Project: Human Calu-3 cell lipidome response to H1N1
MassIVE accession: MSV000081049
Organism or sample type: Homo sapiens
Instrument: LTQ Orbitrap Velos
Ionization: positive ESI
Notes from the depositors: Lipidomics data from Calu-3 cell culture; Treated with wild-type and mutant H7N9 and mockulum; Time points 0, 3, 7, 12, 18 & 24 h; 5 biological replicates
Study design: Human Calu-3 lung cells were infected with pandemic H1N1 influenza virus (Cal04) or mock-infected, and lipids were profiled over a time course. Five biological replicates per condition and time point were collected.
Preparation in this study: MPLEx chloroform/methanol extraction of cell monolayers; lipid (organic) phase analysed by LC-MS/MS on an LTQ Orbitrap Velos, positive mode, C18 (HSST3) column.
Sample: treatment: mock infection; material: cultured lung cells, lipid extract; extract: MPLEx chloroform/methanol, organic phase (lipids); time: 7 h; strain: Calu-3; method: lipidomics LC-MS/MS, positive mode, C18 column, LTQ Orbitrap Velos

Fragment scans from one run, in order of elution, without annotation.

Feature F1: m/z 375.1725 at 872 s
223.026 5; 319.073 100; 357.174 7

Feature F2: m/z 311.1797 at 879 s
129.046 4; 131.150 4; 167.065 9; 181.067 37; 193.027 4; 205.110 8; 207.054 100; 219.146 9; 233.083 87; 251.047 9
265.173 4; 275.245 4; 279.236 11; 283.123 5; 293.237 41; 294.232 4

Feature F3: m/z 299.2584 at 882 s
95.011 8; 101.047 4; 109.121 8; 128.999 4; 151.048 4; 185.184 6; 197.194 4; 199.077 46; 211.177 17; 215.134 5
238.896 39; 243.172 6; 253.196 83; 254.079 5; 254.999 5; 263.276 22; 271.838 7; 281.135 100; 282.263 69; 283.029 33

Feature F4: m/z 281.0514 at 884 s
133.111 5; 135.150 5; 149.178 6; 155.161 5; 163.162 11; 165.138 7; 199.116 7; 222.912 5; 235.217 13; 237.174 8
239.046 5; 245.218 8; 250.236 12; 263.208 100; 264.287 7; 265.141 5; 279.200 6

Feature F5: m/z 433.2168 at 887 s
98.984 100; 208.953 19; 210.950 25; 320.919 4; 377.088 4

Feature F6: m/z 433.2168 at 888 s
208.918 7; 210.895 9; 273.227 6; 318.927 15; 320.952 100; 321.993 4; 322.937 79; 335.243 5; 337.201 12; 376.117 4
377.120 17; 415.264 17

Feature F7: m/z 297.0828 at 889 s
219.186 22; 261.320 6; 279.195 60; 281.015 100

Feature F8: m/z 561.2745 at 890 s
451.170 100; 501.221 11; 503.303 8; 516.741 4; 525.422 5; 543.266 19; 544.329 35; 545.088 5; 553.299 5

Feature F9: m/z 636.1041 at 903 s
551.105 5; 575.406 6; 576.261 7; 600.417 10; 601.176 8; 618.432 100; 619.399 53

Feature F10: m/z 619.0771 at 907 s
154.946 10; 279.233 4; 307.137 5; 365.379 10; 485.326 6; 534.084 18; 553.807 6; 557.285 10; 558.957 18; 560.023 8
561.046 5; 563.253 5; 564.505 5; 573.499 23; 574.726 15; 575.347 4; 578.127 4; 590.964 5; 601.063 100; 602.359 11
610.633 4

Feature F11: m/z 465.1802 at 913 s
117.010 17; 147.020 7; 175.015 10; 181.026 16; 184.073 7; 195.041 4; 213.052 9; 231.077 5; 242.175 9; 259.013 11
270.243 7; 275.067 7; 313.120 5; 321.028 9; 331.130 100; 369.183 10; 377.091 32; 387.192 16; 433.153 46; 447.168 4

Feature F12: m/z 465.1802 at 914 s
229.047 5; 259.006 22; 285.151 5; 387.198 68; 409.148 38; 433.178 100; 447.305 22; 456.655 6

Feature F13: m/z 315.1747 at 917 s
117.058 100; 193.074 18; 195.033 10; 297.152 13

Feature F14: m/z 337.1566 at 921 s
93.926 4; 95.086 7; 98.130 4; 101.052 3; 105.034 6; 123.117 4; 128.170 3; 137.133 4; 176.122 4; 198.792 4
221.114 4; 282.736 4; 318.759 4; 322.989 4; 337.156 100

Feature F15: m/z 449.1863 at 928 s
146.918 7; 242.994 100; 337.140 5; 393.150 10; 417.161 24; 431.246 4

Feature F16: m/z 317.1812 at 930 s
117.042 83; 118.047 100; 119.018 39; 193.072 12; 194.158 24; 195.008 22; 196.062 8; 197.182 9; 239.220 5; 256.970 10
271.262 4; 299.148 41

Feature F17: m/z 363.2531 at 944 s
99.133 27; 148.990 14; 177.135 4; 195.092 15; 247.046 100; 257.295 5; 265.110 17; 303.118 7; 345.276 24

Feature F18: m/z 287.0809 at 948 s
177.078 100; 226.869 6; 231.097 4; 245.113 14; 269.163 25

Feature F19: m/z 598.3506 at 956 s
183.987 100; 538.199 6; 553.926 5; 580.348 7; 581.412 51; 582.723 6

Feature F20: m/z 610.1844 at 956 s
149.045 47; 167.055 12; 184.073 8; 221.084 58; 225.042 6; 239.095 26; 266.999 13; 268.977 6; 281.051 34; 285.009 88
299.061 46; 344.976 15; 355.070 100; 359.025 4; 400.984 28; 415.034 7; 418.994 14; 472.371 5

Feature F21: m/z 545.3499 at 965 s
184.008 12; 283.231 12; 304.345 7; 311.267 5; 356.325 11; 357.236 5; 362.209 5; 426.652 10; 427.657 13; 441.114 11
443.813 8; 451.292 5; 459.237 11; 460.113 5; 461.074 18; 470.914 5; 472.090 10; 474.014 12; 482.514 9; 483.140 12
485.256 31; 486.107 9; 487.188 22; 488.061 11; 499.595 6; 500.726 13; 501.599 28; 503.244 11; 504.232 8; 509.409 5
515.924 7; 517.341 11; 527.315 100; 528.198 39; 529.156 17; 536.895 9

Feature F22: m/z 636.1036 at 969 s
519.449 5; 551.059 7; 573.250 11; 575.706 7; 576.387 6; 577.296 5; 579.316 23; 580.308 37; 587.666 6; 591.850 15
601.055 72; 617.879 14; 618.500 79; 619.229 100

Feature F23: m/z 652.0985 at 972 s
170.937 13; 634.245 10; 635.052 100

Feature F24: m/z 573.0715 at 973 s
109.065 42; 125.000 4; 127.075 12; 184.073 100; 185.077 8; 517.044 5

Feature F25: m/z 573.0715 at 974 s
184.043 77; 185.060 9; 243.191 5; 309.224 4; 317.291 4; 388.876 6; 427.403 10; 428.433 7; 441.256 7; 442.317 12
449.341 5; 467.492 5; 470.984 6; 474.949 6; 488.053 17; 499.369 5; 511.458 9; 512.573 14; 513.451 13; 514.511 9
515.412 10; 517.134 15; 527.325 6; 528.834 17; 530.161 6; 531.039 6; 537.620 16; 541.564 5; 542.221 4; 542.920 5
545.177 5; 550.779 5; 554.368 16; 555.381 100; 556.325 39; 564.433 14

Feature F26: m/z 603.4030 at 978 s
518.393 17; 545.271 100; 586.181 4

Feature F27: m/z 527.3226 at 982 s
191.067 31; 398.147 32; 454.255 29; 484.287 5; 509.365 13; 510.353 100

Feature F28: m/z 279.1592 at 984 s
143.165 6; 149.089 19; 159.180 5; 161.177 12; 163.057 7; 166.964 11; 177.129 6; 191.172 5; 205.067 100; 205.900 5
218.904 16; 223.162 25; 233.129 7; 237.107 6; 243.153 12; 251.218 9; 261.211 59; 262.065 10

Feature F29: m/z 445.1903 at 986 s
215.031 14; 241.126 19; 243.168 4; 271.136 38; 279.045 15; 333.056 19; 335.124 67; 353.129 8; 389.093 100; 429.190 5

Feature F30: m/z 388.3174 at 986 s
133.085 14; 167.925 5; 177.067 5; 185.138 6; 191.011 5; 223.051 42; 241.061 7; 255.232 19; 266.172 5; 269.247 100
272.748 5; 279.114 8; 297.120 12; 332.131 8; 333.064 20

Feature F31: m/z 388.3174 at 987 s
255.237 16; 269.236 54; 279.151 5; 328.316 12; 332.223 11; 333.031 23; 344.046 5; 344.979 5; 352.241 11; 353.356 5
370.276 24; 371.221 100

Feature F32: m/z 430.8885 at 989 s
98.984 100; 117.070 6; 208.953 37; 210.950 20; 225.044 12; 225.067 5; 320.919 7

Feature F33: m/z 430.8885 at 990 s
208.892 8; 210.874 6; 224.988 17; 311.285 7; 318.890 52; 320.874 100; 375.183 5; 413.196 7

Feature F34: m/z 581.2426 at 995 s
239.046 5; 337.023 16; 393.086 24; 469.117 21; 525.180 100; 581.242 51

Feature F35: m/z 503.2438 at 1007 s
221.149 5; 281.176 4; 297.136 4; 355.255 4; 362.365 21; 419.056 4; 429.239 8; 441.056 4; 443.321 11; 445.228 16
447.404 10; 459.523 5; 471.344 17; 485.366 53; 486.355 100; 487.185 5; 494.794 13

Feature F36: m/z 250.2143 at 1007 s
95.049 19; 152.062 5; 153.070 56; 164.920 8; 175.015 11; 204.139 5; 223.976 26; 232.075 9; 233.036 40; 241.987 100
250.214 73

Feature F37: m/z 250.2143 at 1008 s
103.934 7; 107.976 17; 125.100 8; 129.048 5; 133.097 6; 149.973 5; 165.054 7; 167.959 4; 169.148 7; 175.044 15
187.152 6; 191.156 7; 204.188 8; 206.118 9; 207.993 17; 208.980 8; 214.112 4; 221.111 8; 232.082 100; 233.262 14

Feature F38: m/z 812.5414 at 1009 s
207.899 92; 454.314 5; 605.589 100; 627.560 55; 645.549 11; 714.593 67; 715.393 4; 725.589 98; 753.646 8; 769.275 6
794.412 9; 795.548 8

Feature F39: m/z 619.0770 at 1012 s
154.958 10; 573.078 56; 601.061 100

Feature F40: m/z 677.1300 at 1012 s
117.000 8; 137.844 8; 159.129 9; 184.073 41; 408.075 8; 511.733 10; 515.317 100
